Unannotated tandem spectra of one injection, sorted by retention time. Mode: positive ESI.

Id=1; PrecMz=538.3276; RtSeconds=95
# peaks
[58.065, 5%],[59.073, 4%],[62.981, 10%],[64.977, 10%],[67.029, 2%],
[82.998, 2%],[84.963, 3%],[94.040, 7%],[104.992, 80%],[121.051, 20%],
[128.954, 100%],[135.045, 3%],[164.920, 36%],[186.995, 22%],[204.913, 5%],
[228.983, 2%],[246.924, 5%],[247.003, 2%],[268.998, 18%],[288.992, 2%],
[292.960, 8%],[306.852, 9%],[316.921, 2%],[328.926, 4%],[352.888, 2%],
[410.929, 2%],[434.892, 3%],[448.782, 2%]

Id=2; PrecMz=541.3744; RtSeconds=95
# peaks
[58.065, 3%],[62.981, 3%],[64.977, 10%],[67.029, 3%],[77.038, 1%],
[84.963, 1%],[104.992, 22%],[107.050, 2%],[128.954, 100%],[129.957, 1%],
[144.928, 1%],[164.920, 19%],[186.995, 4%],[204.913, 2%],[234.918, 1%],
[246.923, 2%],[268.998, 2%],[270.885, 1%],[306.852, 4%],[310.877, 1%],
[316.921, 1%],[328.927, 1%],[352.886, 2%],[376.849, 2%],[412.816, 1%],
[518.781, 1%]

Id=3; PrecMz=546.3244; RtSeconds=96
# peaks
[58.065, 4%],[59.061, 1%],[62.981, 3%],[64.977, 10%],[67.029, 3%],
[80.949, 1%],[84.964, 2%],[104.992, 23%],[107.049, 2%],[128.954, 100%],
[129.957, 1%],[144.928, 1%],[164.920, 19%],[186.995, 5%],[204.913, 1%],
[234.918, 1%],[246.924, 2%],[268.998, 1%],[270.884, 1%],[306.852, 4%],
[352.887, 1%],[376.849, 1%],[412.816, 1%],[448.783, 1%]

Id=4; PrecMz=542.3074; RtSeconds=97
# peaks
[45.033, 1%],[58.065, 5%],[59.061, 1%],[62.981, 4%],[64.977, 13%],
[67.029, 3%],[77.038, 1%],[80.948, 1%],[84.963, 2%],[104.992, 21%],
[107.049, 2%],[128.954, 100%],[129.957, 1%],[144.928, 1%],[164.920, 20%],
[186.995, 4%],[204.912, 2%],[234.917, 1%],[246.924, 2%],[268.998, 1%],
[270.885, 1%],[292.959, 1%],[306.852, 4%],[352.888, 1%],[376.849, 1%]

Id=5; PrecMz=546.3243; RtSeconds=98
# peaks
[45.033, 2%],[58.065, 8%],[62.981, 3%],[64.977, 12%],[67.029, 3%],
[80.949, 1%],[84.964, 2%],[88.076, 1%],[104.992, 19%],[107.049, 2%],
[128.954, 100%],[144.928, 1%],[164.920, 20%],[186.995, 3%],[204.913, 2%],
[234.917, 1%],[246.924, 2%],[306.851, 4%],[352.888, 1%],[376.848, 2%]

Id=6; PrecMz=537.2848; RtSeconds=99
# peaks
[44.049, 1%],[45.033, 4%],[56.049, 1%],[58.065, 9%],[59.061, 1%],
[62.981, 3%],[64.977, 15%],[67.029, 3%],[77.039, 1%],[80.948, 1%],
[84.963, 2%],[88.076, 2%],[104.992, 18%],[107.049, 2%],[128.954, 100%],
[144.929, 1%],[164.920, 19%],[186.995, 3%],[204.913, 1%],[234.917, 1%],
[246.924, 2%],[306.852, 4%],[352.887, 1%],[376.849, 1%],[448.784, 1%]

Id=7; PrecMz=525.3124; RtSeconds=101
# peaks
[44.049, 3%],[45.033, 10%],[52.018, 1%],[56.049, 2%],[58.065, 16%],
[62.981, 4%],[64.977, 18%],[67.029, 4%],[77.038, 1%],[80.948, 2%],
[84.963, 2%],[88.076, 4%],[94.040, 1%],[104.992, 18%],[107.049, 2%],
[128.954, 100%],[129.957, 1%],[144.928, 1%],[164.920, 21%],[166.917, 1%],
[186.996, 2%],[246.924, 2%],[306.851, 4%],[448.783, 1%]

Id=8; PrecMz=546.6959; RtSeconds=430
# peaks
[46.064, 2%],[55.054, 2%],[58.065, 2%],[59.060, 100%],[60.063, 2%],
[69.033, 5%],[70.065, 2%],[71.060, 4%],[77.038, 2%],[79.054, 2%],
[86.060, 2%],[91.054, 3%],[93.069, 2%],[95.049, 2%],[98.060, 4%],
[105.070, 2%],[112.075, 2%],[115.054, 2%],[119.085, 2%],[121.050, 2%],
[121.063, 2%],[123.081, 2%],[128.062, 2%],[152.107, 2%],[179.118, 27%],
[180.121, 3%],[189.138, 2%],[197.129, 3%]

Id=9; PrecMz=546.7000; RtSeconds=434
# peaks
[55.054, 2%],[58.065, 2%],[59.060, 100%],[60.063, 2%],[67.054, 2%],
[69.033, 4%],[70.065, 2%],[77.038, 2%],[79.054, 2%],[86.060, 2%],
[91.054, 3%],[93.070, 2%],[98.060, 3%],[99.044, 2%],[105.070, 2%],
[109.065, 2%],[115.054, 2%],[119.085, 2%],[121.064, 2%],[128.062, 2%],
[134.096, 3%],[135.080, 2%],[149.096, 2%],[152.107, 5%],[161.096, 2%],
[179.118, 14%],[180.120, 2%],[189.137, 2%]

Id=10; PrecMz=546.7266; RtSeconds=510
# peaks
[59.060, 100%],[69.033, 3%],[77.038, 2%],[80.049, 14%],[86.059, 2%],
[91.054, 5%],[93.069, 3%],[99.044, 2%],[101.078, 5%],[105.069, 4%],
[107.085, 3%],[109.064, 3%],[115.054, 3%],[119.085, 3%],[121.064, 2%],
[128.062, 3%],[133.100, 3%],[135.080, 2%],[145.101, 3%],[148.112, 3%],
[151.074, 3%],[161.095, 2%],[165.090, 2%],[180.121, 26%],[181.124, 3%],
[189.137, 3%],[201.054, 2%],[232.180, 2%]

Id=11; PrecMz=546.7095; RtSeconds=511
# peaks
[58.065, 2%],[59.060, 100%],[69.033, 2%],[77.038, 3%],[80.049, 44%],
[81.055, 6%],[91.054, 5%],[93.069, 2%],[99.044, 2%],[101.078, 15%],
[105.070, 4%],[107.085, 3%],[109.064, 2%],[115.054, 3%],[119.085, 3%],
[121.064, 2%],[128.062, 3%],[133.100, 3%],[145.101, 3%],[146.060, 4%],
[148.112, 3%],[151.074, 3%],[161.096, 2%],[165.090, 3%],[180.121, 75%],
[181.124, 8%],[189.137, 4%],[232.180, 3%]

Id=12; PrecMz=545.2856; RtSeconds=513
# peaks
[45.033, 4%],[45.052, 11%],[53.038, 8%],[55.054, 1%],[59.060, 30%],
[65.038, 1%],[67.054, 1%],[69.033, 1%],[73.084, 10%],[77.038, 2%],
[78.034, 2%],[79.054, 2%],[80.050, 100%],[81.054, 9%],[89.059, 2%],
[91.054, 4%],[93.069, 1%],[101.078, 15%],[105.070, 2%],[107.085, 1%],
[115.054, 1%],[117.057, 2%],[118.065, 2%],[119.085, 1%],[146.096, 2%],
[180.121, 40%],[181.124, 4%]

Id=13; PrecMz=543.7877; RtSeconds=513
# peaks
[45.033, 3%],[45.052, 12%],[53.038, 8%],[55.054, 1%],[59.060, 24%],
[65.038, 1%],[73.084, 11%],[77.038, 2%],[78.034, 2%],[79.054, 1%],
[80.050, 100%],[81.054, 10%],[89.059, 2%],[91.054, 4%],[93.069, 1%],
[101.079, 16%],[105.070, 1%],[117.058, 2%],[118.065, 2%],[146.096, 1%],
[180.121, 38%],[181.124, 4%]

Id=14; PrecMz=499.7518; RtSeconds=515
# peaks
[45.033, 2%],[45.052, 12%],[53.038, 9%],[55.054, 1%],[59.060, 24%],
[65.038, 1%],[73.084, 11%],[77.038, 2%],[78.034, 2%],[79.054, 1%],
[80.050, 100%],[81.054, 10%],[89.059, 1%],[91.054, 3%],[101.078, 16%],
[105.069, 1%],[117.058, 2%],[118.065, 2%],[146.096, 1%],[180.121, 37%],
[181.124, 4%]

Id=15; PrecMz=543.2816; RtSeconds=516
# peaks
[45.033, 1%],[45.052, 12%],[53.038, 8%],[55.054, 1%],[59.060, 26%],
[65.038, 1%],[73.084, 11%],[77.038, 2%],[78.034, 2%],[79.054, 1%],
[80.050, 100%],[81.054, 10%],[91.054, 4%],[93.069, 1%],[101.078, 16%],
[105.069, 1%],[117.058, 2%],[118.065, 2%],[146.096, 1%],[180.121, 40%],
[181.124, 4%]

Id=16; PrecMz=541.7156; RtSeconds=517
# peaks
[45.033, 2%],[45.052, 10%],[53.038, 8%],[55.054, 2%],[59.060, 30%],
[65.038, 1%],[67.054, 1%],[69.033, 1%],[73.084, 10%],[77.038, 2%],
[78.034, 2%],[79.054, 2%],[80.050, 100%],[81.054, 9%],[86.060, 1%],
[91.054, 4%],[93.069, 1%],[101.078, 14%],[105.070, 2%],[115.054, 1%],
[117.057, 2%],[118.065, 2%],[119.085, 1%],[146.096, 2%],[180.121, 41%],
[181.124, 4%]

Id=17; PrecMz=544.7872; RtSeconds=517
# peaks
[45.033, 2%],[45.052, 10%],[53.038, 8%],[55.053, 2%],[59.060, 41%],
[65.038, 1%],[67.054, 2%],[69.033, 1%],[73.084, 9%],[77.038, 3%],
[78.033, 2%],[79.054, 2%],[80.050, 100%],[81.054, 9%],[81.068, 2%],
[86.059, 2%],[91.054, 5%],[93.069, 2%],[101.078, 14%],[105.070, 2%],
[107.085, 1%],[115.054, 2%],[117.057, 2%],[118.065, 2%],[119.085, 2%],
[146.096, 2%],[180.121, 45%],[181.124, 4%]

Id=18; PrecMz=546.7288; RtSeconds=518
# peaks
[58.065, 1%],[59.060, 43%],[80.049, 65%],[81.055, 9%],[89.059, 1%],
[91.054, 2%],[100.072, 3%],[101.078, 23%],[105.069, 1%],[115.053, 1%],
[118.065, 3%],[119.085, 1%],[121.086, 1%],[128.063, 1%],[133.085, 1%],
[146.060, 5%],[147.065, 1%],[148.112, 1%],[152.089, 1%],[180.121, 100%],
[181.124, 10%],[189.137, 2%],[232.180, 1%],[464.199, 1%]

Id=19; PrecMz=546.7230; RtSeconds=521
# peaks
[58.065, 2%],[59.060, 100%],[77.038, 2%],[79.054, 2%],[80.049, 42%],
[81.055, 6%],[91.054, 5%],[93.069, 3%],[99.044, 2%],[100.072, 2%],
[101.078, 14%],[105.070, 4%],[107.085, 2%],[109.064, 2%],[115.054, 3%],
[119.085, 3%],[123.080, 3%],[128.063, 3%],[133.085, 2%],[133.100, 3%],
[145.101, 2%],[146.060, 3%],[148.112, 3%],[161.096, 2%],[180.121, 70%],
[181.124, 8%],[189.137, 4%],[232.180, 3%]

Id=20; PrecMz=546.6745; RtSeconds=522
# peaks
[59.060, 100%],[77.038, 3%],[79.054, 2%],[80.049, 34%],[81.055, 5%],
[91.054, 4%],[93.069, 3%],[101.078, 12%],[105.069, 4%],[107.085, 2%],
[115.054, 3%],[119.085, 3%],[121.064, 2%],[123.080, 2%],[128.063, 3%],
[131.085, 2%],[133.100, 3%],[134.096, 2%],[135.080, 2%],[145.101, 2%],
[146.060, 2%],[148.112, 3%],[149.095, 2%],[161.095, 2%],[180.120, 57%],
[181.124, 6%],[189.137, 4%],[232.180, 2%]

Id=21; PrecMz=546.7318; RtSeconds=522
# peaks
[59.060, 100%],[69.033, 2%],[77.038, 3%],[79.054, 2%],[80.049, 28%],
[81.055, 4%],[91.054, 5%],[93.069, 3%],[99.044, 2%],[101.078, 9%],
[105.070, 4%],[107.085, 3%],[109.064, 2%],[115.054, 3%],[119.085, 3%],
[123.080, 2%],[128.063, 3%],[133.100, 2%],[135.080, 2%],[145.101, 3%],
[146.060, 2%],[148.112, 3%],[161.096, 2%],[179.115, 2%],[180.120, 46%],
[181.124, 5%],[189.137, 4%],[232.180, 3%]

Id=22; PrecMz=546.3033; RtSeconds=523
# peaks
[59.060, 100%],[77.038, 3%],[80.049, 22%],[81.055, 4%],[81.069, 2%],
[86.059, 2%],[91.054, 4%],[93.069, 2%],[101.078, 8%],[105.070, 4%],
[107.085, 3%],[109.064, 3%],[115.054, 3%],[119.085, 4%],[121.101, 2%],
[123.080, 2%],[128.063, 3%],[133.100, 3%],[135.080, 2%],[145.101, 2%],
[148.112, 3%],[149.095, 2%],[161.095, 3%],[179.114, 3%],[180.121, 38%],
[181.124, 4%],[189.137, 4%],[232.180, 3%]

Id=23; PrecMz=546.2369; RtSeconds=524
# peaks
[59.060, 100%],[69.033, 3%],[77.038, 2%],[79.054, 3%],[80.049, 18%],
[81.055, 3%],[86.060, 3%],[91.054, 5%],[93.069, 3%],[101.078, 7%],
[105.070, 4%],[107.085, 3%],[109.064, 3%],[115.054, 3%],[119.085, 3%],
[121.064, 2%],[123.080, 3%],[128.063, 3%],[133.100, 2%],[145.101, 3%],
[148.112, 2%],[161.095, 3%],[166.086, 2%],[179.116, 3%],[180.121, 30%],
[181.124, 4%],[189.137, 4%],[232.180, 3%]

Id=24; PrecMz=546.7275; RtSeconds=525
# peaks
[59.060, 100%],[69.033, 2%],[77.038, 2%],[80.049, 16%],[81.055, 3%],
[86.059, 3%],[91.054, 4%],[93.069, 3%],[99.044, 2%],[101.078, 6%],
[105.070, 4%],[107.085, 3%],[109.064, 2%],[115.054, 3%],[119.085, 4%],
[121.064, 2%],[123.080, 2%],[128.063, 3%],[133.100, 3%],[135.080, 2%],
[145.101, 3%],[148.112, 3%],[161.096, 2%],[179.116, 3%],[180.121, 27%],
[181.124, 3%],[189.137, 4%],[232.180, 2%]

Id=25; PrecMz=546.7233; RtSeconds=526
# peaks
[59.060, 100%],[69.033, 2%],[77.038, 3%],[79.054, 2%],[80.049, 11%],
[86.059, 2%],[91.054, 4%],[93.069, 3%],[99.044, 3%],[101.078, 4%],
[105.070, 4%],[107.085, 3%],[109.064, 3%],[115.054, 3%],[119.085, 4%],
[121.064, 3%],[123.080, 3%],[128.062, 3%],[133.100, 2%],[134.096, 2%],
[145.101, 3%],[148.112, 3%],[161.096, 2%],[179.117, 4%],[180.121, 20%],
[181.124, 2%],[189.137, 4%],[232.180, 3%]

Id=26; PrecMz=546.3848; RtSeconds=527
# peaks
[59.060, 100%],[77.038, 3%],[80.049, 10%],[81.069, 2%],[86.059, 3%],
[91.054, 5%],[93.069, 3%],[95.085, 2%],[101.078, 4%],[105.070, 4%],
[107.085, 3%],[109.064, 3%],[115.053, 3%],[119.085, 3%],[121.064, 3%],
[123.080, 3%],[128.062, 4%],[131.085, 3%],[133.100, 3%],[145.101, 3%],
[148.112, 3%],[149.096, 2%],[161.096, 2%],[179.116, 4%],[180.121, 18%],
[181.124, 2%],[189.137, 4%],[232.180, 3%]

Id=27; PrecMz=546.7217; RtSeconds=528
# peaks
[58.065, 2%],[59.060, 100%],[79.054, 2%],[80.049, 9%],[86.059, 2%],
[91.054, 5%],[93.069, 3%],[99.044, 3%],[101.078, 3%],[105.070, 4%],
[107.085, 3%],[109.064, 3%],[115.054, 3%],[119.085, 3%],[121.064, 3%],
[123.080, 3%],[128.062, 3%],[131.085, 2%],[133.100, 3%],[135.080, 2%],
[145.101, 3%],[148.112, 3%],[161.096, 3%],[175.111, 2%],[179.116, 3%],
[180.121, 16%],[189.137, 4%],[232.180, 3%]

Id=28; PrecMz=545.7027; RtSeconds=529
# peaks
[59.060, 100%],[77.038, 3%],[80.049, 9%],[86.059, 2%],[91.054, 5%],
[93.069, 3%],[99.044, 2%],[101.078, 3%],[105.070, 4%],[107.085, 3%],
[109.064, 3%],[115.054, 3%],[119.085, 3%],[121.064, 2%],[123.080, 3%],
[128.062, 3%],[133.100, 3%],[145.101, 3%],[148.112, 3%],[149.095, 2%],
[161.095, 3%],[175.111, 2%],[179.115, 3%],[180.121, 15%],[189.137, 4%],
[232.180, 3%],[322.248, 5%],[340.258, 4%]

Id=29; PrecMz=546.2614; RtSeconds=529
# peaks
[58.065, 2%],[59.060, 100%],[77.038, 3%],[80.049, 7%],[86.060, 3%],
[91.054, 4%],[93.069, 3%],[101.078, 3%],[105.069, 4%],[107.085, 3%],
[109.064, 3%],[115.054, 3%],[119.085, 3%],[123.080, 3%],[128.062, 3%],
[131.085, 2%],[133.100, 3%],[145.101, 3%],[148.112, 3%],[161.096, 3%],
[179.116, 3%],[180.081, 3%],[180.121, 13%],[189.137, 4%],[232.180, 3%],
[322.248, 9%],[340.259, 7%],[362.240, 3%]

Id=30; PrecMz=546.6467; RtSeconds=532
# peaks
[59.060, 100%],[77.038, 3%],[79.054, 3%],[80.049, 6%],[91.054, 4%],
[93.069, 3%],[95.085, 2%],[99.044, 2%],[105.070, 4%],[107.085, 3%],
[109.064, 3%],[115.054, 3%],[119.085, 3%],[121.064, 3%],[123.080, 3%],
[128.062, 4%],[133.100, 3%],[145.101, 2%],[148.112, 3%],[149.096, 2%],
[161.095, 3%],[179.114, 3%],[180.120, 10%],[189.137, 4%],[232.180, 3%],
[322.248, 8%],[340.259, 6%],[362.240, 3%]

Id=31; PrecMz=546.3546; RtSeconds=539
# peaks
[59.060, 100%],[77.038, 3%],[79.054, 2%],[80.049, 3%],[91.054, 5%],
[93.069, 3%],[99.044, 3%],[105.069, 4%],[107.085, 3%],[109.064, 3%],
[112.077, 3%],[115.054, 3%],[119.085, 4%],[123.080, 3%],[128.062, 4%],
[131.085, 3%],[133.100, 3%],[136.076, 3%],[140.072, 17%],[145.101, 3%],
[148.112, 3%],[161.096, 2%],[179.115, 3%],[180.120, 5%],[189.137, 4%],
[198.097, 12%],[232.180, 3%],[256.063, 2%]

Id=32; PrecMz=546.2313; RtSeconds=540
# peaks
[59.060, 100%],[77.038, 3%],[80.049, 3%],[91.054, 5%],[93.069, 3%],
[105.070, 5%],[107.085, 3%],[109.064, 3%],[112.078, 6%],[115.054, 3%],
[119.085, 3%],[121.064, 3%],[123.080, 3%],[128.062, 3%],[133.100, 3%],
[136.076, 2%],[140.072, 47%],[141.075, 3%],[145.101, 3%],[148.112, 3%],
[161.095, 3%],[179.115, 3%],[180.120, 4%],[189.137, 5%],[198.097, 34%],
[199.103, 3%],[231.146, 3%],[232.180, 3%]

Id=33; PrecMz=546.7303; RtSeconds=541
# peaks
[59.060, 100%],[77.038, 3%],[79.054, 3%],[80.049, 2%],[91.054, 5%],
[93.069, 3%],[105.069, 4%],[107.085, 3%],[109.064, 3%],[112.078, 12%],
[115.053, 3%],[119.085, 4%],[121.064, 3%],[128.062, 3%],[131.085, 2%],
[133.100, 4%],[140.072, 98%],[141.075, 6%],[145.100, 3%],[148.112, 3%],
[161.095, 2%],[179.115, 3%],[180.120, 4%],[189.137, 4%],[198.097, 71%],
[199.102, 5%],[231.147, 3%],[232.180, 3%]

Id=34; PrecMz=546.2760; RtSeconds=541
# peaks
[55.054, 7%],[58.064, 4%],[59.060, 100%],[65.038, 4%],[67.053, 5%],
[69.033, 5%],[69.039, 5%],[70.048, 8%],[77.038, 11%],[79.054, 7%],
[81.069, 5%],[85.067, 12%],[86.060, 4%],[91.054, 13%],[93.069, 6%],
[98.060, 5%],[105.069, 9%],[107.085, 5%],[109.064, 5%],[112.077, 6%],
[115.054, 5%],[119.085, 6%],[124.046, 9%],[128.062, 4%],[131.085, 4%],
[140.072, 5%],[146.096, 7%],[198.097, 18%]

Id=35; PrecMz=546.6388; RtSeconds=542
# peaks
[59.060, 72%],[70.048, 2%],[79.054, 2%],[85.066, 2%],[91.054, 3%],
[93.069, 2%],[105.069, 3%],[107.085, 3%],[109.064, 2%],[112.078, 12%],
[115.053, 2%],[119.085, 2%],[123.080, 2%],[128.062, 2%],[133.077, 2%],
[133.100, 3%],[140.072, 100%],[141.076, 6%],[145.101, 2%],[148.112, 2%],
[161.095, 2%],[179.114, 2%],[180.120, 3%],[189.137, 3%],[198.097, 72%],
[199.102, 5%],[232.180, 2%],[243.177, 2%]

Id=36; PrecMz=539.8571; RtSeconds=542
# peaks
[55.053, 7%],[58.055, 5%],[58.064, 5%],[59.060, 100%],[67.054, 5%],
[69.038, 6%],[70.048, 10%],[77.038, 11%],[79.054, 8%],[81.069, 5%],
[85.067, 15%],[86.060, 5%],[91.054, 13%],[93.069, 5%],[98.060, 6%],
[105.069, 9%],[107.085, 5%],[109.064, 5%],[112.077, 8%],[115.054, 5%],
[119.085, 6%],[124.046, 13%],[124.999, 5%],[128.062, 4%],[129.069, 4%],
[140.072, 7%],[146.096, 6%],[198.097, 24%]

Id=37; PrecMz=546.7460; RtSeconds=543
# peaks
[59.060, 66%],[70.048, 2%],[77.038, 2%],[85.066, 2%],[91.054, 3%],
[93.069, 2%],[105.069, 3%],[107.085, 2%],[109.064, 2%],[112.078, 13%],
[115.053, 2%],[119.085, 2%],[124.999, 2%],[128.062, 2%],[133.077, 2%],
[133.100, 3%],[139.072, 2%],[140.072, 100%],[141.076, 5%],[145.100, 2%],
[148.112, 2%],[161.096, 2%],[179.114, 2%],[180.120, 2%],[189.137, 3%],
[198.097, 73%],[199.101, 5%],[232.180, 2%]

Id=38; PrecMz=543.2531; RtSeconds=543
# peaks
[55.053, 7%],[58.055, 5%],[58.064, 4%],[59.060, 100%],[67.054, 5%],
[69.038, 6%],[70.048, 11%],[77.038, 11%],[79.054, 8%],[81.069, 5%],
[85.067, 16%],[86.060, 5%],[91.054, 13%],[93.069, 5%],[95.085, 4%],
[98.059, 7%],[105.069, 9%],[107.085, 5%],[109.064, 4%],[112.077, 8%],
[115.054, 5%],[119.085, 6%],[124.046, 13%],[124.999, 5%],[128.063, 4%],
[140.072, 7%],[146.096, 7%],[198.097, 23%]

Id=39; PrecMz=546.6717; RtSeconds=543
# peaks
[59.060, 71%],[70.047, 2%],[77.038, 2%],[85.066, 2%],[91.054, 3%],
[93.069, 2%],[105.069, 3%],[107.085, 2%],[109.064, 2%],[112.078, 13%],
[115.054, 2%],[119.085, 2%],[121.064, 2%],[128.062, 2%],[133.076, 3%],
[133.100, 3%],[140.072, 100%],[141.076, 6%],[145.101, 2%],[148.112, 2%],
[161.095, 2%],[179.112, 2%],[180.120, 2%],[189.137, 3%],[197.094, 2%],
[198.097, 73%],[199.102, 5%],[232.180, 2%]

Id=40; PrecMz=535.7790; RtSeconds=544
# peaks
[55.054, 7%],[58.055, 5%],[58.064, 4%],[59.060, 100%],[67.054, 5%],
[69.038, 5%],[70.048, 10%],[77.038, 10%],[79.054, 7%],[81.069, 4%],
[85.067, 14%],[86.060, 5%],[91.054, 12%],[93.069, 6%],[95.085, 4%],
[98.059, 6%],[105.069, 8%],[107.085, 5%],[109.064, 4%],[112.077, 8%],
[115.054, 6%],[119.085, 5%],[124.046, 11%],[124.999, 4%],[128.063, 5%],
[140.072, 6%],[146.096, 7%],[198.097, 21%]

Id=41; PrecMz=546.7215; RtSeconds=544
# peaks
[59.060, 88%],[70.048, 2%],[77.038, 2%],[91.054, 4%],[93.069, 2%],
[95.085, 2%],[105.069, 4%],[107.085, 3%],[109.064, 2%],[112.078, 11%],
[115.054, 3%],[119.085, 3%],[121.064, 2%],[123.080, 2%],[128.062, 3%],
[133.076, 3%],[133.100, 3%],[140.072, 100%],[141.075, 5%],[145.100, 2%],
[148.112, 3%],[161.095, 2%],[179.114, 2%],[180.120, 3%],[189.137, 4%],
[198.097, 72%],[199.102, 5%],[232.180, 2%]

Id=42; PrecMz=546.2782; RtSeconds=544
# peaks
[55.054, 7%],[58.064, 4%],[59.060, 100%],[65.038, 4%],[67.054, 5%],
[69.033, 5%],[69.039, 4%],[70.048, 7%],[77.038, 11%],[79.054, 7%],
[81.069, 5%],[85.067, 11%],[86.060, 5%],[91.054, 13%],[93.069, 6%],
[95.085, 4%],[98.060, 6%],[105.069, 9%],[107.085, 5%],[112.077, 6%],
[115.054, 6%],[119.085, 6%],[124.046, 9%],[128.062, 5%],[131.084, 5%],
[140.072, 4%],[146.096, 7%],[198.097, 18%]

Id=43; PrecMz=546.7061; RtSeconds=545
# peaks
[59.060, 100%],[77.038, 3%],[91.054, 4%],[93.069, 3%],[95.085, 2%],
[99.044, 2%],[105.070, 5%],[107.085, 3%],[109.064, 3%],[112.078, 9%],
[115.054, 3%],[119.085, 4%],[121.064, 2%],[128.062, 4%],[133.100, 3%],
[140.072, 76%],[141.075, 5%],[145.101, 3%],[148.112, 3%],[161.096, 3%],
[179.115, 3%],[180.120, 3%],[189.137, 5%],[198.097, 57%],[199.103, 4%],
[215.070, 3%],[231.146, 3%],[232.180, 3%]

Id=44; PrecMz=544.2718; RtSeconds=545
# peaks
[55.053, 7%],[59.060, 100%],[65.038, 4%],[67.054, 5%],[69.035, 5%],
[70.048, 5%],[77.038, 11%],[79.054, 7%],[81.069, 5%],[85.066, 7%],
[86.060, 5%],[91.054, 13%],[93.069, 6%],[95.085, 4%],[98.060, 5%],
[105.069, 8%],[107.085, 5%],[109.064, 4%],[112.077, 4%],[115.054, 7%],
[119.085, 6%],[124.046, 5%],[128.062, 5%],[129.069, 4%],[131.085, 4%],
[141.069, 4%],[146.096, 6%],[198.097, 12%]

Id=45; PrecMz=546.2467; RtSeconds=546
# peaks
[59.060, 100%],[77.038, 3%],[91.054, 5%],[93.069, 3%],[105.069, 4%],
[107.085, 3%],[109.064, 3%],[112.077, 6%],[115.054, 4%],[119.085, 4%],
[121.064, 2%],[123.080, 3%],[128.062, 4%],[131.085, 3%],[133.100, 3%],
[140.072, 45%],[141.073, 3%],[145.101, 2%],[148.112, 3%],[149.095, 2%],
[179.116, 3%],[180.120, 4%],[189.137, 5%],[198.097, 32%],[215.070, 3%],
[231.147, 3%],[232.180, 3%],[347.201, 3%]

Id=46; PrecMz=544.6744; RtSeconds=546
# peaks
[55.053, 7%],[58.064, 4%],[59.060, 100%],[65.038, 4%],[67.053, 5%],
[69.034, 5%],[77.038, 12%],[79.054, 8%],[81.069, 5%],[83.049, 4%],
[85.066, 5%],[86.059, 5%],[91.054, 14%],[93.069, 7%],[95.085, 4%],
[98.059, 5%],[105.069, 9%],[107.085, 6%],[109.064, 4%],[115.054, 7%],
[119.085, 7%],[121.064, 4%],[128.062, 6%],[129.069, 4%],[131.084, 4%],
[145.100, 4%],[146.096, 7%],[198.097, 7%]

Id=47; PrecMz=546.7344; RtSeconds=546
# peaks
[59.060, 100%],[77.038, 3%],[91.054, 5%],[93.069, 3%],[105.069, 5%],
[107.085, 3%],[109.064, 3%],[112.077, 3%],[115.053, 4%],[119.085, 4%],
[121.064, 3%],[123.080, 3%],[128.062, 4%],[131.085, 3%],[133.100, 3%],
[140.072, 24%],[145.100, 3%],[148.112, 3%],[149.096, 2%],[161.095, 3%],
[179.115, 3%],[180.120, 3%],[189.137, 4%],[198.097, 17%],[215.069, 3%],
[231.147, 4%],[232.180, 3%],[347.202, 3%]

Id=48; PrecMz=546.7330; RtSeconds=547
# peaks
[59.060, 100%],[77.038, 3%],[79.054, 2%],[91.054, 5%],[93.069, 3%],
[95.085, 2%],[105.069, 4%],[107.085, 3%],[109.064, 2%],[115.053, 4%],
[119.085, 4%],[123.080, 3%],[128.062, 4%],[131.085, 2%],[133.100, 2%],
[135.080, 2%],[140.072, 12%],[145.100, 3%],[148.112, 4%],[149.096, 3%],
[161.096, 3%],[179.115, 3%],[180.120, 3%],[189.137, 5%],[198.097, 9%],
[231.147, 3%],[232.180, 3%],[347.202, 3%]

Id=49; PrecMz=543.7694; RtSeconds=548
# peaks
[55.017, 4%],[55.053, 7%],[58.064, 4%],[59.060, 100%],[65.038, 4%],
[67.053, 6%],[69.033, 5%],[77.038, 10%],[79.054, 8%],[81.069, 5%],
[86.059, 5%],[91.054, 12%],[93.069, 6%],[95.085, 5%],[98.060, 4%],
[105.069, 9%],[107.085, 5%],[109.064, 5%],[115.054, 6%],[119.085, 7%],
[121.064, 4%],[123.080, 4%],[128.062, 5%],[129.069, 4%],[131.085, 4%],
[133.100, 4%],[145.100, 4%],[146.096, 7%]

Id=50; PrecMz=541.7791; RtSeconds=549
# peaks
[55.017, 4%],[55.053, 7%],[57.033, 4%],[59.060, 100%],[65.038, 4%],
[67.053, 5%],[69.033, 4%],[77.038, 11%],[79.054, 8%],[81.069, 5%],
[86.059, 4%],[91.054, 13%],[93.069, 6%],[95.085, 5%],[98.060, 4%],
[105.069, 9%],[107.085, 6%],[109.064, 5%],[115.053, 6%],[119.085, 7%],
[121.064, 4%],[123.080, 4%],[128.062, 5%],[131.085, 4%],[133.100, 4%],
[135.080, 4%],[145.100, 4%],[146.096, 7%]

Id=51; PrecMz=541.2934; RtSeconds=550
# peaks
[55.053, 7%],[57.033, 5%],[58.064, 3%],[59.060, 100%],[65.038, 4%],
[67.054, 5%],[69.033, 5%],[77.038, 10%],[79.054, 8%],[81.069, 5%],
[86.059, 4%],[91.054, 12%],[93.069, 6%],[95.085, 4%],[98.059, 5%],
[105.069, 9%],[107.085, 5%],[109.064, 5%],[115.053, 6%],[119.085, 6%],
[123.080, 4%],[128.062, 5%],[129.069, 4%],[131.085, 5%],[133.100, 4%],
[143.084, 4%],[145.100, 4%],[146.096, 6%]

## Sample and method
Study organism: Water
Sample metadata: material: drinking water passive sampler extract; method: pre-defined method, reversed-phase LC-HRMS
